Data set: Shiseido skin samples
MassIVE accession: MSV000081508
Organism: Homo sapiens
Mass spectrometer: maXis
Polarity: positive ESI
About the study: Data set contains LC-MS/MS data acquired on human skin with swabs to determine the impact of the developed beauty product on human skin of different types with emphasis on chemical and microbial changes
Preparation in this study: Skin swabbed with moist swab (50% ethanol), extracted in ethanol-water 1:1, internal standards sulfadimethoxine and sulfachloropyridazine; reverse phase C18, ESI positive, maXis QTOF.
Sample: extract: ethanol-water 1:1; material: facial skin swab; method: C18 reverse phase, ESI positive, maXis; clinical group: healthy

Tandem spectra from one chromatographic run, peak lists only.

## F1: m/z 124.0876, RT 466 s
over 20%: 124.087 | up to 20%: 124.038

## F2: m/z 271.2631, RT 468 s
over 20%: 271.259 | up to 20%: 85.103	97.063	101.067	115.075	117.092	119.085	123.124	137.039	138.140	153.124	191.013	230.146	233.205	249.885	251.243

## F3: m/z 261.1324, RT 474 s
over 20%: 220.910	261.131 | up to 20%: 212.148	220.084	243.915

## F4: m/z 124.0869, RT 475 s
over 20%: 124.037	124.086 | up to 20%: 123.066	124.156

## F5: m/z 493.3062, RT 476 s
over 20%: 89.059	493.308 | up to 20%: 133.090	220.933	247.168	260.109	304.130	311.297	311.840	331.220	338.858	339.867	343.237	353.272	355.318	378.894	398.883	418.855	430.837	435.303	446.855	472.371	476.815	490.291	490.326	490.362	491.310	491.374

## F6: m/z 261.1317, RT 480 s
over 20%: 261.131 | up to 20%: 177.152	221.910	232.899	238.918	255.937

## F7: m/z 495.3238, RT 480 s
over 20%: 341.791	364.832	400.857	402.839	459.071	475.350	493.765	495.323 | up to 20%: 142.170	223.906	302.170	311.295	359.154	398.825	425.759	440.704	443.363	452.815	483.985	493.347

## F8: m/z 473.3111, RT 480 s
over 20%: 133.083	311.292	324.334	334.851	340.841	389.884	413.239	438.832	448.808	450.213	458.996	470.296	470.880	471.258	471.295 | up to 20%: 315.762

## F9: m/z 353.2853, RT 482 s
over 20%: 222.915	230.225	240.918	270.849	308.912	331.301	336.902	351.240	351.346	353.288 | up to 20%: 218.941	293.269	319.692	333.300	336.334

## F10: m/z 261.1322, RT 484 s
over 20%: 261.133 | up to 20%: 206.921	217.143	241.876

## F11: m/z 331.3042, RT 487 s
over 20%: 128.151	162.908	203.179	291.869	311.879	313.286	329.194 | up to 20%: 291.972	310.860

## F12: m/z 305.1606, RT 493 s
over 20%: 305.157 | up to 20%: 193.064	218.939	237.000	268.266	280.923

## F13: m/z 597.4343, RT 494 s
over 20%: 177.115	538.392	597.429 | up to 20%: 301.140	303.273	339.859	342.332	354.861	407.297	447.843	502.771	521.749	537.370	537.849	542.733	559.786	570.726

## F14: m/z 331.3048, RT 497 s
over 20%: 163.110	284.821	329.241	331.305 | up to 20%: 163.913	207.092	313.286	329.298

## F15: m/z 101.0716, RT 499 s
over 20%: 101.071 | up to 20%: 88.025

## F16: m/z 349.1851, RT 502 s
over 20%: 349.182 | up to 20%: 267.070	279.946	326.911

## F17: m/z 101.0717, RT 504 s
over 20%: 101.071 | up to 20%: 97.032

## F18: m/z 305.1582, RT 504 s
over 20%: 305.157 | up to 20%: 233.900	246.186	281.900

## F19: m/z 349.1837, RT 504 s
over 20%: 349.183 | up to 20%: 284.804	317.193	340.856	347.203	347.271

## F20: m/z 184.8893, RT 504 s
over 20%: 124.037	161.966	179.976	184.889 | up to 20%: 116.969

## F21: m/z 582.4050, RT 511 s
over 20%: 582.406 | up to 20%: 171.002	184.897	300.884	319.215	335.202	342.844	400.829	412.750	413.258	437.225	457.295	468.840	482.252	496.257	502.711	502.759	505.332	512.964	517.791	518.773	519.123	527.883	538.708	545.789	580.857

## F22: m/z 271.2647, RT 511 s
over 20%: 201.867	271.263 | up to 20%: 95.084	182.162	269.274

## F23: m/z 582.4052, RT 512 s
over 20%: 467.298	582.404 | up to 20%: 80.951	82.944	90.977	117.092	231.194	241.125	243.174	244.890	266.873	300.149	314.271	362.968	413.663	422.821	424.959	425.734	435.741	443.036	488.740	502.774	518.807	535.218	537.778	543.773	544.422	544.704	550.746	551.192	565.885	579.924	580.502	580.859

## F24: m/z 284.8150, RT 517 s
over 20%: 118.968	218.938	222.907	240.918 | up to 20%: 211.090	235.890	243.884	246.901

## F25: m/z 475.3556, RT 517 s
over 20%: 113.135	283.872	416.365	430.809	466.379	475.354 | up to 20%: 143.012	158.962	320.849	325.660	335.207	340.851	418.842	422.752	431.829	441.400	460.766

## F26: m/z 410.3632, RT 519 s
over 20%: 128.155	130.050	240.887	362.831	370.797	410.364 | up to 20%: 141.818	197.234	221.116	326.788	344.805

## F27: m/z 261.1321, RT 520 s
over 20%: 261.132 | up to 20%: 90.980	151.105	192.076	205.130	215.890	259.116

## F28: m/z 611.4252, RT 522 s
over 20%: 611.425 | up to 20%: 95.084	132.100	244.173	250.235	269.018	310.739	342.787	344.812	362.837	407.728	421.821	438.799	443.796	448.972	472.820	481.781	482.764	493.774	494.791	520.785	522.765	536.779	537.149	539.818	576.707	601.485	608.006	609.438

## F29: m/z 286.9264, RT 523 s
over 20%: 214.985	218.939	222.909	229.126	235.003	240.927	241.920	242.842	245.088	271.233	285.132	285.269 | up to 20%: 237.100

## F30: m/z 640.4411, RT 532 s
over 20%: 637.942	640.445 | up to 20%: 81.047	196.030	338.872	374.772	390.859	454.790	464.785	471.745	494.767	528.805	536.783	540.279	543.389	544.367	545.704	561.354	590.164	596.776	614.431	621.724	637.685	638.089	638.444	638.498	638.609	638.935
